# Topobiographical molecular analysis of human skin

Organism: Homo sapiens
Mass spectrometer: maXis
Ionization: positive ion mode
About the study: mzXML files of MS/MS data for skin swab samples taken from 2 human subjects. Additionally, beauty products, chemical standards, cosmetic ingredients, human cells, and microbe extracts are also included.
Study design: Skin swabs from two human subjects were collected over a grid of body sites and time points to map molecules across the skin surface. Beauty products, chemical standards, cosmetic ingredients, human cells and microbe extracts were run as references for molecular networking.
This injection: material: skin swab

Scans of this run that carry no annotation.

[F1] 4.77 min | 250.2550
# m/z,Rel. Int.
91.0537,100
121.0940,54
123.1139,63
128.0627,66
149.9446,89
159.1152,54
165.0913,63
187.1487,57
191.1806,51
192.1367,63
203.1399,54
209.1284,57
248.2312,71

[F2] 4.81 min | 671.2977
# m/z,Rel. Int.
119.0875,5
155.1011,3
171.1373,5
188.1015,4
219.1248,3
233.1163,3
569.6756,4
637.3168,4
651.2938,3
665.3867,3
668.3323,8
669.2947,5
669.3473,4
671.2893,100

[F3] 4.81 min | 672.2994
# m/z,Rel. Int.
133.1024,32
146.0936,33
149.0595,38
171.1376,100
176.0102,33
227.1507,32
239.0947,34
243.1296,34
315.1631,37
389.3413,33
512.2679,36
617.8844,33
669.2752,63
669.3096,41

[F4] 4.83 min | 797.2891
# m/z,Rel. Int.
231.1385,6
365.1348,100
365.1857,13
366.1393,22
367.1409,9
368.1443,11
425.0814,10
426.0930,7
437.2453,8
455.1295,24
456.1343,22
457.1465,8
649.1785,7
749.4985,8

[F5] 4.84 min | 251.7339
# m/z,Rel. Int.
102.0905,100
103.0906,18
121.0985,20
152.9464,18
177.0968,17
183.0022,17
221.1827,59
222.1856,18
224.2378,23
235.1252,16
236.2291,25
249.1464,17

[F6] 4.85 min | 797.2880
# m/z,Rel. Int.
313.1546,4
361.1915,6
365.1334,100
366.1345,24
425.0825,11
426.0829,6
434.1495,4
440.0932,6
455.1281,31
456.1338,8
457.1444,5
663.2451,5
788.4072,5
795.4736,7

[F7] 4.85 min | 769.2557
# m/z,Rel. Int.
249.8750,9
319.6901,9
335.2173,61
336.2143,16
337.1034,100
337.1910,9
338.1046,21
341.2067,12
395.2521,11
425.0876,11
426.0863,11
455.1295,61
456.1306,24
581.3323,9

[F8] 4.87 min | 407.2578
# m/z,Rel. Int.
93.0411,8
110.0682,6
121.0392,22
121.1051,5
139.0473,7
175.1063,5
194.1011,5
217.1474,5
331.1918,5
389.2442,20
390.2504,10
391.2646,6
405.2120,6
407.2521,100

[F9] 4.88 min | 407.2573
# m/z,Rel. Int.
101.0578,17
107.0830,15
121.0374,30
123.1197,14
125.0998,18
139.9831,16
165.0042,14
183.0693,17
189.0970,19
227.1118,14
371.2750,14
389.2413,100
390.2523,18
391.2424,27

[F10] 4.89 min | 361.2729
# m/z,Rel. Int.
115.0840,8
145.0621,5
163.0751,47
190.0562,6
226.2148,100
227.2188,24
228.2217,6
254.2402,10
297.2521,10
299.0607,7
301.1582,6
312.7219,7
353.2939,6
358.3191,6

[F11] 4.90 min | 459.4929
# m/z,Rel. Int.
115.0714,7
181.1270,7
188.0961,8
219.0942,8
230.2464,100
231.2485,25
282.2796,12
295.1610,6
318.1172,7
327.2239,6
342.8896,6
354.1577,6
441.2287,7
459.4904,16

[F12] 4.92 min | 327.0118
# m/z,Rel. Int.
98.9834,100
123.1132,7
174.9904,21
176.9896,15
215.2183,7
251.0003,9
252.9970,9
259.2035,7
267.2630,8
268.2721,12
285.2758,59
286.2781,24
287.2780,7
309.2057,9

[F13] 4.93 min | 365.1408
# m/z,Rel. Int.
105.0321,76
110.0709,70
125.0910,64
151.9916,70
207.0318,67
227.2109,82
228.2170,70
243.0946,97
288.9909,70
295.2159,70
301.0516,67
337.1817,67
348.2674,100
363.1718,70

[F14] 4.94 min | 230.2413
# m/z,Rel. Int.
95.0831,13
105.0305,15
109.0631,14
114.9760,16
117.0979,15
123.0470,13
157.1002,16
182.9620,13
186.9555,13
187.1704,14
188.9671,14
212.2330,20
227.0342,14
228.2673,100

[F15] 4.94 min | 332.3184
# m/z,Rel. Int.
98.9849,28
105.0300,52
130.0444,19
133.1025,31
137.0597,18
149.0586,100
227.1450,18
235.1275,21
255.1830,18
279.2295,20
289.1870,20
301.1448,19
311.1562,20
314.3170,20

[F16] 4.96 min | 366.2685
# m/z,Rel. Int.
108.0784,9
111.1158,12
134.0953,11
147.1146,15
152.1044,9
157.0654,9
170.0765,9
195.0999,10
210.1066,9
244.1013,9
295.2229,9
348.2519,100
349.2563,19
366.2652,32

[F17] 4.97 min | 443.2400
# m/z,Rel. Int.
219.1328,12
235.1398,12
261.1085,14
308.2348,13
331.8294,14
355.1013,14
356.1019,14
385.1660,15
399.1694,100
400.1752,27
401.1688,16
413.1825,15
414.2061,14
423.3194,13

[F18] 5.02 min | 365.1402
# m/z,Rel. Int.
124.0747,15
138.0867,14
147.0564,14
150.1418,16
175.1253,16
185.0142,14
209.9946,19
225.1479,18
237.1622,16
332.1626,17
348.2516,100
349.2554,44
350.2478,28
363.2439,23

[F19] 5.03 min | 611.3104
# m/z,Rel. Int.
189.1117,3
204.0675,3
209.1484,3
213.1074,6
222.1508,3
232.1251,3
261.1180,3
293.1631,4
331.2971,3
338.1060,5
401.2069,4
609.2946,4
609.4290,3
611.3030,100

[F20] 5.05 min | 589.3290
# m/z,Rel. Int.
213.1101,22
227.1262,56
228.1334,22
365.1446,15
383.2049,28
397.2240,23
401.2177,100
402.2171,24
415.2294,54
416.2437,25
553.3016,60
554.2933,16
571.3096,50
572.3096,24

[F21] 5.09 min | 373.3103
# m/z,Rel. Int.
254.2464,100
255.2511,13
256.2549,6
298.2676,2

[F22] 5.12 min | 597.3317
# m/z,Rel. Int.
97.1022,22
171.0999,23
268.2595,94
269.2596,36
286.2774,46
324.1206,24
339.1780,23
371.2448,30
416.2558,23
417.2827,27
434.1415,26
589.3802,24
595.2970,26
595.3422,100

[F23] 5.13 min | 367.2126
# m/z,Rel. Int.
119.0530,4
119.9157,5
123.0757,5
147.0566,8
155.9858,5
185.1386,5
239.1536,5
323.2621,6
325.1845,5
347.1811,5
365.1340,100
365.1844,5
365.2361,8
367.2102,45

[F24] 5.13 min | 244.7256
# m/z,Rel. Int.
88.9750,9
95.0843,9
126.1093,10
131.1172,100
132.1238,14
158.0110,8
195.1442,10
206.1324,10
223.1773,9
227.1616,10
239.2362,11
240.2523,16
243.2043,10
244.7217,58

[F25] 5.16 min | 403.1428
# m/z,Rel. Int.
187.0724,5
198.0684,5
201.0511,7
241.0492,5
259.0597,6
270.0504,6
283.0575,5
287.0518,7
315.0485,9
340.0547,6
357.0650,11
373.0816,6
388.1124,5
403.1367,100

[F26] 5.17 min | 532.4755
# m/z,Rel. Int.
147.0807,9
221.1208,9
245.9373,9
248.9364,10
282.2779,100
283.2814,28
286.9834,11
327.1917,9
369.3440,29
370.3492,13
413.3712,12
456.1154,9
529.3524,11
532.4676,74

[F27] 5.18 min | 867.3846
# m/z,Rel. Int.
268.2632,18
281.1435,3
282.2776,3
371.3218,5
437.1912,4
437.7364,3
451.3216,4
453.1660,100
453.2592,3
454.1676,32
454.3423,3
455.1691,18
455.2808,3
460.2989,3

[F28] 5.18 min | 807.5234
# m/z,Rel. Int.
126.0519,4
268.2620,10
269.2622,4
290.2438,8
335.3012,24
336.3048,6
390.2977,5
390.8015,2
392.2924,2
393.3068,100
394.3106,26
395.3171,3
409.2784,3

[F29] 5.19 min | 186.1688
# m/z,Rel. Int.
105.9321,6
107.0872,6
112.0777,6
114.9722,8
128.1039,14
142.1220,9
143.1221,7
143.9892,6
156.1411,11
163.9412,18
170.1506,8
181.9522,6
184.1712,6
186.1658,100

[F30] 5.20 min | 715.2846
# m/z,Rel. Int.
117.0319,24
137.0574,23
145.0283,35
177.0540,100
178.0561,14
189.0891,16
247.0592,15
268.2617,12
299.3061,12
327.1527,27
328.1656,9
353.0982,12
437.1906,9
521.2120,9
